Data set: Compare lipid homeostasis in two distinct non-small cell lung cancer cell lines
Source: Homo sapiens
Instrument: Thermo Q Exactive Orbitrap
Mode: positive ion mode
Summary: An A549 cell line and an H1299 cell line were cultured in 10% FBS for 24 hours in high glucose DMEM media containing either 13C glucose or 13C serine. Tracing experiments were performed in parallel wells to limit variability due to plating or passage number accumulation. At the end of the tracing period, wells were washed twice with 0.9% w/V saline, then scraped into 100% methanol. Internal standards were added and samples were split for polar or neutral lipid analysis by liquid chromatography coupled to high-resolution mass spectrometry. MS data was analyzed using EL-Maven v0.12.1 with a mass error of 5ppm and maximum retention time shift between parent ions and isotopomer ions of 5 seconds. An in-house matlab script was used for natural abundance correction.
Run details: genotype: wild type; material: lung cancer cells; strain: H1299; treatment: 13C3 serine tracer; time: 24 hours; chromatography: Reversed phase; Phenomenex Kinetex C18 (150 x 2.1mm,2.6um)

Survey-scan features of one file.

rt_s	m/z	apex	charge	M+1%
452	476.3583	1.8e5	-	-
453	325.2347	5.4e5	1	16
453	303.2529	3.2e5	1	18
453	441.3208	2.2e5	1	29
454	285.2423	5.4e5	1	20
454	336.3259	2.5e5	1	22
455	346.2739	5.3e5	1	20
455	297.1637	2.9e5	1	25
455	415.3206	2.6e5	1	27
455	351.2292	2.3e5	1	26
455	480.3085	1.3e6	1	41
455	353.1301	8.1e5	1	27
455	251.0468	4.1e5	1	15
455	502.2905	3.3e5	-	-
455	402.3213	2.7e5	-	-
455	504.3083	2.4e5	1	28
455	339.2892	1.7e5	1	20
456	475.2971	7.8e5	1	28
456	434.3111	7.4e5	1	22
456	482.3153	3.9e5	1	21
456	370.3315	3.5e5	-	-
456	492.3237	2.9e5	1	32
456	421.3220	2.0e5	-	-
457	403.3201	2.9e5	1	33
457	526.4313	5.5e5	1	28
457	323.1751	2.6e5	-	-
458	275.2580	9.0e5	1	18
458	297.2397	2.5e5	1	17
461	636.4235	3.0e5	1	38
462	602.2960	2.6e5	1	33
462	572.3710	2.0e5	1	34
462	482.4051	6.8e5	1	27
462	360.3523	3.3e5	1	27
462	560.3111	2.8e5	1	33
463	665.4236	2.4e5	-	-
463	423.3465	1.8e5	-	-
463	327.2529	7.0e5	1	19
463	537.3688	5.8e5	1	26
463	660.4682	3.3e5	1	44
463	367.2454	2.2e5	1	18
464	307.2119	5.2e5	-	-
465	351.2066	4.0e5	1	24
465	545.3605	3.4e5	1	25
465	389.2685	2.3e5	1	27
465	680.4502	2.0e5	1	40
466	411.3581	2.9e5	1	28
466	638.4395	3.3e5	1	39
467	473.3242	1.8e5	1	26
467	510.3557	3.4e5	1	31
468	530.3242	3.3e5	1	31
468	329.1938	2.6e5	-	-
469	502.2905	7.4e5	1	25
469	716.5521	5.9e5	1	36
469	524.2722	1.7e5	1	31
469	438.3788	6.7e5	1	22
470	332.3207	2.1e5	1	25
470	495.3215	5.2e5	1	21
471	434.3111	6.3e5	1	19
471	329.2685	4.9e5	1	23
471	351.2505	4.1e5	1	25
471	704.4472	2.6e5	1	38
471	385.2946	1.9e5	1	25
471	384.1932	7.8e5	1	25
471	259.1905	4.8e5	-	-
471	343.2842	2.6e5	1	25
471	325.2736	2.3e5	1	27
471	311.2580	2.1e5	1	23
472	402.3214	1.8e5	-	-
473	365.2662	3.4e5	1	19
473	672.5256	8.7e5	1	35
473	330.3364	3.6e5	1	20
473	434.3391	3.5e5	-	-
473	441.2609	1.8e5	1	26
474	360.3520	7.1e5	1	23
474	716.4471	1.8e5	1	41
474	694.4653	8.0e5	1	40
474	664.3454	3.3e5	1	34
474	572.3709	3.2e5	1	36
475	642.3636	1.3e6	1	27
475	448.2903	2.1e5	1	25
476	620.3817	8.6e5	1	31
476	369.2998	3.9e5	1	19
476	381.3149	2.2e5	1	28
476	457.3285	1.4e6	1	29
476	435.3468	3.7e5	1	26
476	377.3259	3.2e5	1	24
477	480.3447	9.9e5	1	26
477	399.3256	9.2e5	1	28
477	473.3025	2.1e5	1	32
477	674.4835	8.6e5	1	42
477	394.3524	3.9e5	1	23
478	679.4387	6.1e5	1	43
478	514.3809	1.3e6	-	-
478	567.3426	9.0e5	1	28
478	485.2894	5.1e5	1	31
478	553.3423	5.0e5	-	-
478	405.2633	4.1e5	-	-
478	504.3426	3.6e5	1	24
478	595.3271	2.9e5	1	31
478	589.3246	2.9e5	1	31
478	532.3377	2.5e5	1	27
479	510.3558	1.3e6	1	27
479	628.4991	1.2e6	1	37
479	670.3804	2.5e5	-	-
479	502.3162	2.3e5	1	36
479	536.3620	2.3e5	-	-
479	389.2683	9.6e5	1	29
479	484.3660	2.5e5	2	35
481	530.3239	7.1e5	1	29
481	504.3894	2.4e5	1	27
481	469.3523	1.9e5	1	27
481	333.3126	2.6e5	1	20
481	509.3450	2.4e5	-	-
481	313.1584	1.9e5	1	28
482	410.2933	5.5e5	1	21
483	598.3866	2.5e5	1	37
484	517.3035	7.2e5	1	19
484	325.1584	3.1e5	1	23
484	346.2163	3.0e5	1	29
484	548.3709	2.5e5	1	28
484	438.2977	1.6e6	1	23
484	584.4731	1.5e6	1	30
484	472.3338	6.1e5	-	-
484	333.2997	4.1e5	1	18
484	455.3289	3.4e5	1	21
484	378.2061	2.6e5	1	23
484	645.4654	1.7e5	2	64
485	676.4547	7.8e5	1	41
485	460.2802	2.8e5	1	24
485	350.3262	2.5e5	1	18
485	511.2957	2.3e5	1	28
485	730.4629	1.9e5	1	46
485	360.3519	6.9e5	1	22
486	554.3475	1.7e6	1	25
486	496.3443	8.7e5	1	33
486	355.2154	2.4e5	-	-
486	353.2845	1.9e5	1	19
487	551.4347	4.5e5	1	30
487	439.3180	4.4e5	-	-
487	576.3295	3.6e5	1	22
487	339.2504	2.8e5	1	20
487	299.2579	2.1e5	1	19
487	573.4165	1.9e5	-	-
487	295.1944	2.3e5	1	16
488	317.1852	2.3e5	-	-
488	623.4524	2.1e5	2	62
488	376.3054	2.1e5	1	22
488	579.4335	1.9e5	1	35
489	420.3193	1.3e6	-	-
489	554.1760	1.2e6	1	38
489	523.3602	4.4e5	1	30
489	372.1002	4.0e5	1	11
489	303.2317	4.0e5	1	22
489	373.0980	3.2e5	1	14
489	355.0698	2.8e5	-	-
489	392.2875	2.6e5	-	-
489	293.1747	1.9e5	1	22
489	537.1494	1.8e5	1	36
490	556.3396	2.1e5	1	35
490	540.4471	1.5e6	1	27
491	693.4550	1.4e6	1	41
491	506.3606	2.0e5	1	27
492	601.4397	2.0e5	2	71
492	536.3712	2.7e5	-	-
493	508.3763	6.0e5	1	24
493	255.2318	2.2e5	1	17
494	430.3890	1.3e6	1	28
494	300.2896	4.6e5	1	20
494	289.2736	3.5e5	1	16
494	346.2165	3.4e5	1	26
494	425.2660	3.0e5	1	25
494	644.3771	1.7e5	1	26
496	271.2056	1.0e6	1	18
496	379.2840	4.2e5	1	22
496	263.2369	4.0e5	1	19
496	401.2661	3.5e5	1	24
496	337.2736	2.4e5	1	22
496	579.4265	2.4e5	2	54
496	496.4208	1.4e6	1	27
496	377.2661	9.1e5	1	23
496	546.3532	8.9e5	1	25
496	355.2842	6.5e5	1	22
496	523.3607	6.3e5	-	-
496	483.3679	4.6e5	1	26
496	428.3733	4.1e5	1	24
496	598.3869	3.6e5	1	36
496	372.3112	2.2e5	1	21
497	518.4054	5.7e5	1	29
497	353.3414	2.2e5	1	23
498	358.2773	6.6e5	1	22
499	557.4134	2.2e5	2	58
499	464.3136	3.4e5	1	26
501	305.2474	4.0e5	1	21
501	730.5676	5.6e5	1	34
502	583.3853	2.1e5	1	31
502	535.4001	2.2e5	1	22
503	556.3396	4.3e5	1	34
503	626.4052	2.1e5	1	41
503	335.2215	5.3e5	-	-
503	482.3239	2.8e5	1	34
